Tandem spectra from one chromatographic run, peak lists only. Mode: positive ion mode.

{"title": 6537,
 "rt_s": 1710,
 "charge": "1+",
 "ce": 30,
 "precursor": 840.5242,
 "mz": [109.102,142.027,227.128,323.264,383.244,529.482,639.653],
 "i": [100.0,50.5,53.3,55.0,74.6,54.2,58.3]}

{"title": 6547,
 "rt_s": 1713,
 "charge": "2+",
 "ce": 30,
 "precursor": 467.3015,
 "mz": [73.029,73.065,80.055,87.045,89.061,90.064,91.595,102.068,107.071,121.122,124.081,133.086,134.089,149.118,155.099,175.096,177.112,221.138,283.175,640.942,891.854,896.685],
 "i": [13.1,4.0,6.3,15.3,100.0,7.1,7.3,13.3,4.4,3.8,4.8,93.0,7.0,12.7,6.0,5.0,35.1,8.9,6.8,4.5,4.2,4.3]}

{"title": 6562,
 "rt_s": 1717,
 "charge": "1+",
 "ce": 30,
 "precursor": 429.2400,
 "mz": [62.009,90.977,156.968,327.075,343.697],
 "i": [47.8,100.0,60.4,71.3,56.9]}

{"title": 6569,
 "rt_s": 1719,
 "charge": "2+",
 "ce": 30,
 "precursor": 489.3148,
 "mz": [73.029,80.055,86.385,87.045,89.061,91.593,102.068,124.081,131.070,133.086,134.090,149.117,149.809,155.100,155.474,177.113,199.125,206.660,263.224,327.253,349.678,415.612],
 "i": [11.3,8.6,4.4,15.7,100.0,19.4,13.4,4.7,6.6,72.3,6.7,14.3,4.8,5.9,4.6,27.4,6.4,4.7,5.4,16.7,5.0,5.4]}

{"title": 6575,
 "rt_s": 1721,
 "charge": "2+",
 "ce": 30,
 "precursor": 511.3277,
 "mz": [73.029,73.875,80.055,83.251,89.061,91.591,102.067,126.279,126.595,133.086,147.313,177.113,220.273,243.426,247.207,552.594,643.184,734.329],
 "i": [17.8,8.2,12.7,8.8,100.0,31.8,9.6,8.8,8.3,92.4,10.0,38.1,9.6,9.1,11.5,11.5,10.7,11.2]}

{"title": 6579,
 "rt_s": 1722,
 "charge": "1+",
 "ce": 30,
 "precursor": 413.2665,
 "mz": [251.004,269.014,311.061,413.267],
 "i": [59.4,100.0,73.2,58.4]}

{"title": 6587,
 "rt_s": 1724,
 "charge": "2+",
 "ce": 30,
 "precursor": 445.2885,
 "mz": [71.086,73.029,80.055,87.045,89.061,91.591,102.068,107.071,124.081,128.215,133.086,134.089,139.073,146.094,149.118,154.539,177.112,203.128,204.131,237.457,262.913,359.029],
 "i": [9.9,10.3,10.9,16.7,99.0,7.8,12.7,8.8,8.8,7.5,100.0,7.3,11.9,8.0,17.8,7.3,29.5,41.6,8.5,8.7,7.3,16.2]}

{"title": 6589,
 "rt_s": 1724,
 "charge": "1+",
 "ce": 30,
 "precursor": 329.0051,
 "mz": [98.985,159.042,174.992,176.990,184.969,227.016],
 "i": [100.0,13.0,9.0,3.4,8.3,4.5]}

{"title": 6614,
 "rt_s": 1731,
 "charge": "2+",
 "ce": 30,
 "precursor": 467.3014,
 "mz": [73.029,80.055,87.045,89.061,90.064,91.590,91.595,102.068,107.071,124.081,131.070,133.086,134.089,149.118,155.100,177.112,221.138,283.177,317.545,387.396,430.625,622.443],
 "i": [9.9,7.6,13.3,100.0,4.4,7.2,7.7,6.4,8.2,7.5,3.6,77.5,6.8,11.7,7.9,28.5,5.3,4.6,3.9,3.8,3.5,3.6]}

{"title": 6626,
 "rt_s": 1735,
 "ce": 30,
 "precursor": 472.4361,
 "mz": [53.573,65.257,66.590,67.703,68.284,80.267,81.647,91.593,110.337,117.700,165.840,180.509,240.637],
 "i": [36.7,39.6,35.6,43.0,40.9,43.8,42.8,100.0,50.1,40.0,46.5,46.2,47.3]}

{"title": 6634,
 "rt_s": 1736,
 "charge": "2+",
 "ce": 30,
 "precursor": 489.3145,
 "mz": [73.029,80.055,87.045,89.061,91.592,94.750,102.068,103.703,107.071,124.081,133.086,134.089,136.341,149.118,155.099,177.113,199.126,327.255,354.041,449.360,639.656,846.726],
 "i": [10.3,6.4,20.4,100.0,17.2,5.0,14.5,5.3,8.2,11.6,91.3,6.4,5.3,16.7,8.4,30.7,10.1,15.6,5.9,81.2,6.5,5.5]}

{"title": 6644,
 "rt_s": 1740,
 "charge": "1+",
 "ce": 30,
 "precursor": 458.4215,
 "mz": [79.973,89.061,183.079],
 "i": [86.9,100.0,82.7]}

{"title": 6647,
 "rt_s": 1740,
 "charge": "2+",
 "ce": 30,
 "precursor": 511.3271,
 "mz": [84.912,87.045,89.061,90.064,91.595,102.068,104.478,106.561,124.082,133.087,143.781,149.118,177.113,202.257,215.183,283.174,299.527,347.509,401.627,410.497,631.202,632.790],
 "i": [10.6,7.6,100.0,7.8,24.6,8.7,8.0,7.7,8.8,89.4,8.1,11.3,27.4,7.6,7.9,8.9,8.5,8.1,8.4,8.4,9.7,8.0]}

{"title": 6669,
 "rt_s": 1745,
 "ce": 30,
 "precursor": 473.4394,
 "mz": [55.366,61.963,91.591,116.757,159.559,191.898,192.900,260.436],
 "i": [54.5,69.4,100.0,77.4,81.2,76.4,70.2,79.5]}

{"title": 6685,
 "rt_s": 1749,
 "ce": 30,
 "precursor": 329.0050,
 "mz": [90.977,98.985,159.042,174.992,176.990,184.970,227.017],
 "i": [2.2,100.0,17.4,10.3,5.1,8.9,3.6]}

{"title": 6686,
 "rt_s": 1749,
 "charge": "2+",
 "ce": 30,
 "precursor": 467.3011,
 "mz": [73.029,73.066,80.055,84.773,87.045,89.061,90.064,91.591,102.068,107.071,124.081,131.071,133.086,134.090,149.118,155.100,176.965,177.113,204.831,221.140,443.182,686.845],
 "i": [7.3,5.7,10.3,3.5,9.8,100.0,4.5,9.8,8.0,3.7,7.5,3.9,83.3,5.9,12.8,5.1,3.5,24.1,3.4,5.7,4.4,3.6]}

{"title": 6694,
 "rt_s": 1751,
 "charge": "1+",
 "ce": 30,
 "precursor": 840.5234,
 "mz": [67.055,85.954,108.057,109.102,125.097,132.837,142.027],
 "i": [69.6,50.5,56.7,100.0,96.6,63.9,60.6]}

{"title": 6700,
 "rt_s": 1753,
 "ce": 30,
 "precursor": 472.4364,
 "mz": [61.964,63.933,64.091,169.100],
 "i": [97.9,83.1,97.4,100.0]}

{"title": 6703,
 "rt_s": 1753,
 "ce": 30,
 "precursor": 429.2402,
 "mz": [57.071,71.086,121.102,139.112,140.115,203.128,204.132],
 "i": [32.4,50.1,27.3,44.8,34.0,100.0,61.8]}

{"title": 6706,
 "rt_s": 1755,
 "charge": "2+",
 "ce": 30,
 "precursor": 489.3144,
 "mz": [73.029,80.055,87.045,89.061,90.064,91.592,102.068,124.081,133.086,134.089,136.787,149.118,155.099,164.104,177.112,327.198,327.254,449.359,475.655,515.317,568.009,586.257],
 "i": [7.3,6.7,17.8,100.0,8.7,14.6,9.6,6.4,80.5,5.9,5.4,9.5,7.2,7.5,31.2,6.2,18.0,17.6,5.4,5.8,5.1,5.9]}

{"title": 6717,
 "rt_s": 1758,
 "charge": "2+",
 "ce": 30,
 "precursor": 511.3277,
 "mz": [73.029,83.950,84.496,87.045,89.061,91.595,92.214,93.678,112.646,124.081,131.070,133.086,149.117,166.737,177.113,278.852,358.824,408.403,488.545,505.609,677.507,835.716],
 "i": [9.7,8.5,8.4,10.8,95.2,23.7,8.9,8.3,9.1,10.5,9.4,100.0,12.9,11.4,43.1,9.9,10.1,11.3,11.7,10.7,11.6,10.4]}

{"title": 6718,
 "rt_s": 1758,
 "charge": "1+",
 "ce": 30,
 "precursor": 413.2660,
 "mz": [63.968,66.068,105.991,106.088,159.979,161.175,251.004,269.014,311.060,311.209,326.685,413.265],
 "i": [23.9,18.4,20.2,21.2,26.4,24.0,72.6,100.0,46.1,26.3,30.2,52.0]}

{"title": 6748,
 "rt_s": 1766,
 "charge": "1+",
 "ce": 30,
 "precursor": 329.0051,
 "mz": [98.985,116.996,159.042,174.993,176.989,184.970,227.017,235.050],
 "i": [100.0,2.2,19.0,9.5,4.0,7.9,3.8,2.2]}

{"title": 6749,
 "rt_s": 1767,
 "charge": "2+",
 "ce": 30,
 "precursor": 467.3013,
 "mz": [73.029,80.055,87.045,89.061,90.064,91.591,91.597,102.068,107.071,124.082,131.071,133.086,146.094,149.118,155.099,177.112,221.139,415.786,609.156,708.281,754.058,757.842],
 "i": [10.7,5.6,13.3,100.0,8.8,11.4,5.7,13.0,6.0,5.0,5.0,81.3,4.4,15.2,6.0,29.4,7.6,4.0,3.8,4.0,3.9,3.8]}

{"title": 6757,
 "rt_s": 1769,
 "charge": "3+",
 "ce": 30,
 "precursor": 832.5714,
 "mz": [184.074,185.076,222.089,236.081,239.096,299.063,355.069,359.025,389.542,605.495,2275.377],
 "i": [100.0,7.0,3.3,2.8,6.0,6.3,8.1,3.0,3.0,4.1,5.0]}

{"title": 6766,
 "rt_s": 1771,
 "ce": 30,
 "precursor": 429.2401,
 "mz": [52.942,57.071,69.070,70.909,90.977,139.112,203.128,204.132,285.224,319.229,385.469,391.335,403.277],
 "i": [45.2,69.6,50.3,54.6,71.6,58.5,96.8,100.0,56.2,63.0,63.9,56.5,67.8]}

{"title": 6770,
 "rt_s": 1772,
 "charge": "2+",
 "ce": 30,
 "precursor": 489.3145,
 "mz": [73.029,80.055,87.045,89.061,91.592,102.068,133.086,144.514,149.118,155.099,177.113,178.847,210.630,221.139,235.294,327.253,346.866,380.079,527.848,575.349,705.248,831.910],
 "i": [7.5,11.2,10.9,100.0,13.7,14.2,84.5,6.0,17.2,9.7,29.6,5.8,5.8,9.1,5.5,13.9,5.8,5.6,5.9,6.6,6.9,6.7]}

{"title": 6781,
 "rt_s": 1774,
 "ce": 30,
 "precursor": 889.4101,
 "mz": [91.055,92.058,119.086,120.090,121.093,223.052,226.988,263.084,264.088,265.089,341.131,342.134,343.135,382.167,396.240,397.247,557.173,635.227,674.251,675.255,753.304,871.379],
 "i": [20.0,5.5,100.0,38.8,6.8,7.2,3.9,8.8,6.7,3.5,5.2,9.6,4.8,4.2,6.1,4.6,5.3,5.8,5.2,4.9,4.1,5.5]}

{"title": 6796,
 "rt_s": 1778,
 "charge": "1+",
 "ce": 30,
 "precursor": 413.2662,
 "mz": [90.978,96.131,119.925,159.850,174.153,182.991,226.967,251.004,269.015,311.062,413.267],
 "i": [41.9,29.5,30.5,26.3,29.6,36.3,35.2,47.7,100.0,38.1,51.3]}

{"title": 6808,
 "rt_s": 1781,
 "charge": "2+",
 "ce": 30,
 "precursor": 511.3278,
 "mz": [73.029,82.765,83.408,87.045,89.061,91.590,91.596,102.068,110.733,112.175,119.457,124.080,133.087,149.117,177.113,188.292,200.211,324.749,439.950,494.717],
 "i": [10.6,10.0,9.9,16.6,100.0,24.5,22.4,12.7,11.3,11.8,10.9,11.3,89.6,19.4,38.7,10.7,11.5,10.3,11.4,13.6]}

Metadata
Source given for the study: Reticulitermes speratus
MS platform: Q Exactive
This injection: isolate: PKMC_MT552; sex: male; tissue: Primary king midgut content; organism: Reticulitermes speratus
Accession: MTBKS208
